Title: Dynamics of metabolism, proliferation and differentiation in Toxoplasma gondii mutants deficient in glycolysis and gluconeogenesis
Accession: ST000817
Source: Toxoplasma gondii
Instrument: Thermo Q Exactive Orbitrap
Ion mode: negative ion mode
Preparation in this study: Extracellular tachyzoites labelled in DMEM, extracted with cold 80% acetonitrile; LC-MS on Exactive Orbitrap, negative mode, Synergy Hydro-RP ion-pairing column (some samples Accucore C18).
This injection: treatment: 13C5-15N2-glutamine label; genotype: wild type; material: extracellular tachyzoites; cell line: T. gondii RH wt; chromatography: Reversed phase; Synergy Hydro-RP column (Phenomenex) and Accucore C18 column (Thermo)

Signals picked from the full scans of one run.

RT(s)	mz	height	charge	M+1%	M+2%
84	130.982	3.9e6	1	3	16
84	518.995	7.3e5	1	28	15
84	503.016	6.7e5	1	38	33
84	534.973	4.7e5	-	-	-
84	632.975	4.3e5	1	45	38
84	159.978	3.0e6	1	14	5
84	136.871	6.8e5	-	-	-
84	405.014	4.6e5	-	-	-
85	272.959	2.0e7	1	27	26
85	486.882	3.2e6	1	18	14
85	502.860	1.5e6	1	9	-
85	616.840	1.3e6	1	22	16
85	600.863	9.0e5	1	37	26
85	303.062	7.6e5	-	-	-
85	259.079	7.4e5	-	-	-
85	244.964	7.4e5	1	23	29
85	134.874	6.5e5	-	-	-
85	389.037	5.5e5	1	18	-
85	373.058	5.1e5	1	33	-
85	632.818	4.1e5	-	-	-
85	178.864	4.0e5	-	-	-
85	158.978	2.5e7	1	2	15
85	356.924	5.1e6	1	17	13
85	372.902	3.2e6	1	7	-
85	470.904	2.3e6	1	31	31
85	178.977	2.0e6	-	-	-
85	340.946	1.6e6	1	24	27
85	206.972	1.2e6	-	-	-
85	538.892	1.0e6	1	37	35
85	570.847	9.9e5	-	-	-
85	114.987	6.6e5	-	-	-
85	457.026	6.2e5	1	20	-
85	684.828	5.8e5	1	26	-
85	571.003	5.7e5	1	29	26
85	586.982	5.6e5	1	21	17
85	473.002	5.4e5	-	-	-
85	287.085	5.3e5	-	-	-
85	668.851	4.6e5	1	42	-
85	435.024	4.6e5	1	31	-
85	554.870	1.9e6	1	21	19
85	622.857	1.1e6	1	29	-
85	638.834	6.0e5	-	-	-
85	654.970	4.3e5	-	-	-
85	424.912	3.5e6	1	21	12
85	440.889	2.7e6	1	7	-
85	408.934	2.0e6	1	32	25
85	508.876	1.8e6	1	10	-
85	606.880	7.2e5	1	40	33
85	690.845	6.5e5	1	32	-
85	525.014	5.7e5	1	24	-
85	327.066	5.4e5	-	-	-
85	674.867	4.3e5	-	-	-
86	226.966	1.1e7	1	11	14
86	242.943	8.3e6	1	5	2
86	310.931	5.7e6	1	5	2
86	173.104	2.5e6	1	8	-
86	492.899	2.3e6	1	21	16
86	560.887	1.6e6	1	19	14
86	351.072	1.3e6	1	20	22
86	476.921	8.3e5	1	41	33
86	544.909	6.9e5	1	32	25
86	411.030	5.1e5	-	-	-
86	355.072	4.0e5	-	-	-
86	362.941	8.2e6	1	17	13
86	294.953	7.1e6	1	17	14
86	378.919	6.0e6	1	6	3
86	446.906	3.5e6	-	-	-
86	430.928	2.4e6	1	16	13
86	435.037	2.0e6	1	14	-
86	419.060	1.7e6	1	21	19
86	367.049	1.7e6	1	12	-
86	241.092	1.6e6	1	9	-
86	576.864	1.4e6	-	-	-
86	487.048	1.4e6	-	-	-
86	628.874	1.1e6	1	19	17
86	644.851	7.9e5	-	-	-
86	309.079	7.1e5	-	-	-
86	696.862	5.5e5	1	35	-
86	593.001	4.9e5	1	32	-
86	712.839	4.8e5	-	-	-
86	612.897	4.6e5	1	18	-
86	479.018	4.3e5	-	-	-
86	547.006	4.3e5	-	-	-
86	514.893	2.3e6	1	11	-
86	555.035	1.3e6	1	28	21
86	498.916	1.3e6	1	20	14
86	566.904	9.2e5	1	22	-
86	377.067	5.3e5	-	-	-
86	582.881	1.6e6	1	13	-
86	503.026	1.4e6	1	14	-
86	634.891	4.7e5	-	-	-
86	718.856	4.6e5	-	-	-
87	112.984	1.8e7	1	3	-
87	248.960	7.8e6	1	5	2
87	316.948	7.4e6	1	5	2
87	509.042	4.4e6	1	13	4
87	384.936	4.3e6	1	6	-
87	180.972	4.2e6	1	4	-
87	452.923	3.0e6	1	8	-
87	577.029	2.4e6	1	15	-
87	645.017	2.2e6	1	14	-
87	520.911	2.1e6	1	9	-
87	571.014	1.7e6	1	16	-
87	588.898	1.4e6	-	-	-
87	713.004	1.3e6	1	16	-
87	639.001	1.2e6	-	-	-
87	650.869	1.0e6	-	-	-
87	706.987	1.0e6	1	24	-
87	780.991	9.8e5	-	-	-
87	623.023	8.2e5	1	25	20
87	701.135	8.0e5	1	22	-
87	606.075	7.9e5	1	23	-
87	222.049	6.3e5	-	-	-
87	774.974	5.9e5	1	26	-
87	842.961	5.6e5	-	-	-
87	656.886	5.5e5	-	-	-
87	468.897	4.9e5	-	-	-
87	769.122	4.6e5	-	-	-
87	332.922	4.3e5	-	-	-
87	400.910	4.0e5	-	-	-
87	373.066	9.9e6	1	10	4
87	441.054	7.6e6	1	11	3
87	352.912	1.3e6	1	20	49
87	436.877	7.8e5	-	-	-
87	254.917	7.0e5	-	-	-
87	504.865	6.4e5	-	-	-
87	186.929	6.3e5	-	-	-
87	572.852	5.4e5	-	-	-
87	259.022	4.0e5	-	-	-
87	374.907	1.9e6	-	-	-
87	442.894	1.4e6	-	-	-
87	633.148	1.3e6	1	24	-
87	510.882	1.0e6	-	-	-
87	634.988	9.9e5	-	-	-
87	300.902	8.5e5	-	-	-
87	578.870	7.2e5	-	-	-
87	702.976	6.6e5	-	-	-
87	288.048	6.5e5	-	-	-
87	322.914	5.9e5	-	-	-
87	300.049	5.6e5	-	-	-
87	420.900	5.3e5	-	-	-
87	286.922	5.1e5	-	-	-
87	260.999	4.7e5	-	-	-
87	477.019	4.0e5	-	-	-
87	560.984	4.0e5	-	-	-
88	306.919	3.7e6	1	6	31
88	431.025	3.4e6	1	13	34
88	499.013	2.3e6	1	13	31
88	567.001	1.3e6	1	20	37
88	368.889	1.1e6	-	-	-
88	284.925	1.1e6	-	-	-
88	232.915	8.9e5	-	-	-
88	624.959	7.5e5	-	-	-
88	623.119	7.0e5	-	-	-
88	376.904	5.8e5	-	-	-
88	444.891	4.2e5	-	-	-
88	691.107	4.1e5	-	-	-
88	356.035	4.1e5	-	-	-
88	238.931	3.5e6	-	-	-
88	170.943	1.6e6	-	-	-
88	164.956	1.6e6	-	-	-
88	240.928	1.1e6	-	-	-
88	166.923	1.0e6	-	-	-
88	432.866	8.5e5	-	-	-
88	366.875	8.0e5	-	-	-
88	357.041	7.6e5	-	-	-
88	254.926	7.5e5	-	-	-
88	500.853	6.2e5	-	-	-
88	232.944	5.3e5	-	-	-
88	342.883	5.1e5	-	-	-
88	425.008	4.9e5	-	-	-
88	172.940	4.9e5	-	-	-
88	244.888	4.1e5	-	-	-
88	276.893	4.0e5	-	-	-
88	363.038	5.6e6	-	-	-
88	296.890	2.8e6	-	-	-
88	164.926	2.5e6	-	-	-
88	365.034	2.0e6	1	11	-
88	148.949	1.9e6	1	14	47
88	298.887	1.8e6	-	-	-
88	216.937	1.5e6	1	12	41
88	488.984	1.4e6	1	14	62
88	364.878	1.2e6	-	-	-
88	335.069	1.2e6	-	-	-
88	556.972	9.7e5	-	-	-
88	409.031	5.4e5	-	-	-
88	490.824	5.1e5	-	-	-
88	312.885	4.3e5	-	-	-
88	492.821	4.2e5	-	-	-
88	546.943	8.2e5	-	-	-
88	558.969	7.1e5	-	-	-
88	244.897	7.0e5	-	-	-
88	424.834	6.8e5	-	-	-
88	422.837	6.8e5	-	-	-
88	231.063	6.2e5	-	-	-
88	434.862	6.1e5	-	-	-
88	358.861	5.7e5	-	-	-
88	274.896	5.5e5	-	-	-
88	212.020	4.5e5	-	-	-
88	482.792	4.5e5	-	-	-
88	290.874	4.1e5	-	-	-
89	156.924	8.0e5	-	-	-
89	154.927	2.7e6	-	-	-
89	138.920	7.6e5	-	-	-
89	156.895	5.2e5	-	-	-
89	222.885	4.3e5	-	-	-
89	548.940	8.1e5	-	-	-
89	234.869	8.0e5	-	-	-
89	566.163	7.0e5	-	-	-
89	236.866	5.7e5	-	-	-
89	140.917	5.4e5	-	-	-
89	154.897	8.5e5	-	-	-
90	405.179	9.0e5	-	-	-
90	462.735	6.3e5	-	-	-
90	460.738	4.1e5	-	-	-
90	102.956	5.5e6	-	-	-
90	288.859	3.1e6	-	-	-
90	280.827	2.1e6	-	-	-
90	208.845	1.5e6	-	-	-
90	336.789	1.4e6	-	-	-
90	354.849	1.2e6	-	-	-
90	356.846	9.9e5	-	-	-
90	334.792	8.7e5	-	-	-
90	338.785	8.7e5	-	-	-
90	394.747	7.3e5	-	-	-
90	222.868	7.0e5	-	-	-
90	452.706	5.4e5	-	-	-
90	442.677	5.3e5	-	-	-
90	654.828	5.2e5	-	-	-
90	312.864	4.9e5	-	-	-
90	393.936	4.4e5	-	-	-
91	565.160	3.3e6	-	-	-
91	286.862	3.1e6	-	-	-
91	228.903	2.1e6	-	-	-
91	218.874	1.9e6	-	-	-
91	160.914	1.3e6	-	-	-
91	757.253	1.3e6	-	-	-
91	346.817	1.3e6	-	-	-
91	212.839	1.0e6	-	-	-
91	581.134	1.0e6	-	-	-
91	414.805	6.8e5	-	-	-
91	302.836	6.6e5	-	-	-
91	773.228	5.7e5	-	-	-
91	304.833	5.4e5	-	-	-
91	433.185	4.7e5	-	-	-
91	649.122	4.4e5	-	-	-
91	438.967	4.3e5	-	-	-
91	352.783	4.1e5	-	-	-
91	567.157	4.1e5	-	-	-
91	305.079	6.9e7	1	9	4
91	513.146	5.4e6	1	17	-
91	278.830	4.5e6	-	-	-
91	321.053	3.4e6	-	-	-
91	276.833	3.2e6	-	-	-
91	220.871	2.1e6	-	-	-
91	210.842	1.7e6	-	-	-
91	213.085	1.4e6	-	-	-
91	344.820	9.3e5	-	-	-
91	540.908	8.8e5	-	-	-
91	145.097	8.4e5	-	-	-
91	825.241	6.4e5	-	-	-
91	108.901	6.3e5	-	-	-
91	464.732	5.9e5	-	-	-
91	454.703	5.7e5	-	-	-
91	412.808	5.6e5	-	-	-
91	562.589	4.7e5	-	-	-
91	290.856	1.0e6	-	-	-
91	480.141	7.5e5	-	-	-
91	472.764	5.6e5	-	-	-
91	362.791	4.8e5	-	-	-
92	104.953	2.9e6	-	-	-
92	150.886	2.5e6	-	-	-
92	230.900	1.4e6	-	-	-
92	428.938	1.2e6	-	-	-
92	154.880	9.3e5	-	-	-
92	294.804	9.2e5	-	-	-
92	162.911	8.8e5	-	-	-
92	292.807	6.6e5	-	-	-
92	436.970	6.3e5	-	-	-
92	396.744	6.0e5	-	-	-
92	402.779	5.8e5	-	-	-
92	348.814	5.7e5	-	-	-
92	337.975	5.7e5	-	-	-
92	496.926	5.3e5	-	-	-
92	352.763	5.1e5	-	-	-
92	296.801	4.9e5	-	-	-
92	110.898	4.8e5	-	-	-
92	790.960	4.5e5	-	-	-
92	648.793	4.4e5	-	-	-
92	416.802	4.1e5	-	-	-
92	311.024	2.0e6	-	-	-
92	286.772	9.5e5	-	-	-
92	220.047	9.2e5	-	-	-
92	282.778	7.7e5	-	-	-
92	515.143	7.4e5	-	-	-
92	554.885	5.3e5	-	-	-
92	406.773	4.8e5	-	-	-
92	662.771	4.3e5	-	-	-
92	210.031	6.9e6	-	-	-
92	220.060	6.2e6	-	-	-
92	186.038	4.5e6	1	6	-
92	420.997	3.5e6	1	10	69
92	181.071	3.0e6	-	-	-
92	212.028	2.2e6	-	-	-
92	478.955	1.9e6	1	14	94
92	176.009	1.3e6	-	-	-
92	536.914	1.1e6	-	-	-
92	335.978	9.8e5	-	-	-
92	596.870	9.1e5	-	-	-
92	263.097	7.7e5	-	-	-
92	242.029	7.4e5	-	-	-
92	172.022	6.1e5	-	-	-
92	428.128	5.4e5	-	-	-
92	764.711	5.4e5	-	-	-
92	560.592	5.3e5	-	-	-
92	607.999	5.1e5	-	-	-
92	282.824	4.9e5	-	-	-
92	379.012	4.9e5	-	-	-
92	266.088	4.8e5	-	-	-
92	604.902	4.7e5	-	-	-
92	134.048	2.7e6	-	-	-
92	484.900	1.1e6	-	-	-
92	426.941	1.0e6	-	-	-
92	313.021	8.8e5	-	-	-
92	482.949	6.8e5	-	-	-
92	364.042	6.3e5	-	-	-
92	594.873	5.9e5	-	-	-
92	394.106	5.6e5	-	-	-
92	675.043	4.4e5	-	-	-
92	385.904	4.2e5	-	-	-
92	660.774	4.0e5	-	-	-
92	155.065	4.0e5	-	-	-
93	355.006	5.6e6	-	-	-
93	368.983	1.2e6	-	-	-
93	238.089	1.1e6	-	-	-
93	404.776	6.7e5	-	-	-
93	299.988	6.0e5	-	-	-
93	465.832	5.7e5	-	-	-
93	689.020	4.7e5	-	-	-
93	395.933	4.4e5	-	-	-
93	237.091	2.0e8	1	8	4
93	353.009	8.4e6	-	-	-
93	102.956	4.0e6	-	-	-
93	118.050	3.9e6	-	-	-
93	152.883	2.4e6	-	-	-
93	472.920	2.3e6	-	-	-
93	613.090	1.6e6	-	-	-
93	538.911	1.6e6	-	-	-
93	357.003	1.1e6	-	-	-
93	278.019	9.4e5	-	-	-
93	544.856	7.6e5	-	-	-
93	550.040	6.5e5	-	-	-
93	598.867	6.2e5	-	-	-
93	209.081	6.2e5	-	-	-
93	788.963	5.3e5	-	-	-
93	453.893	5.0e5	-	-	-
93	780.685	5.0e5	-	-	-
93	606.899	4.9e5	-	-	-
93	494.929	4.8e5	-	-	-
93	552.037	4.7e5	-	-	-
93	357.947	4.6e5	-	-	-
93	664.857	4.4e5	-	-	-
93	667.955	4.1e5	-	-	-
93	295.050	5.1e7	1	9	39
93	152.072	3.5e7	-	-	-
93	378.132	9.9e6	1	16	4
93	498.176	7.3e6	-	-	-
93	412.154	7.0e6	-	-	-
93	154.061	4.6e6	-	-	-
93	470.923	4.3e6	-	-	-
93	468.926	3.5e6	-	-	-
93	499.167	2.9e6	-	-	-
93	289.959	2.5e6	-	-	-
93	528.882	1.8e6	-	-	-
93	151.068	1.8e6	-	-	-
93	134.061	1.6e6	-	-	-
93	322.069	1.6e6	-	-	-
93	526.885	1.4e6	-	-	-
93	486.897	1.3e6	-	-	-
93	615.087	1.2e6	-	-	-
93	293.113	1.0e6	-	-	-
93	349.915	9.9e5	-	-	-
93	414.143	8.7e5	-	-	-
93	588.838	8.7e5	-	-	-
93	557.128	8.4e5	-	-	-
93	259.091	7.7e5	-	-	-
93	731.005	7.5e5	-	-	-
93	164.038	6.8e5	-	-	-
93	704.755	6.2e5	-	-	-
93	584.844	6.1e5	-	-	-
93	760.717	5.4e5	-	-	-
93	656.825	5.3e5	-	-	-
93	604.812	5.3e5	-	-	-
93	542.859	5.2e5	-	-	-
93	424.990	4.9e5	-	-	-
93	576.566	4.8e5	-	-	-
93	161.993	4.6e5	-	-	-
93	446.671	4.2e5	-	-	-
93	718.732	4.1e5	-	-	-
93	210.018	6.9e6	-	-	-
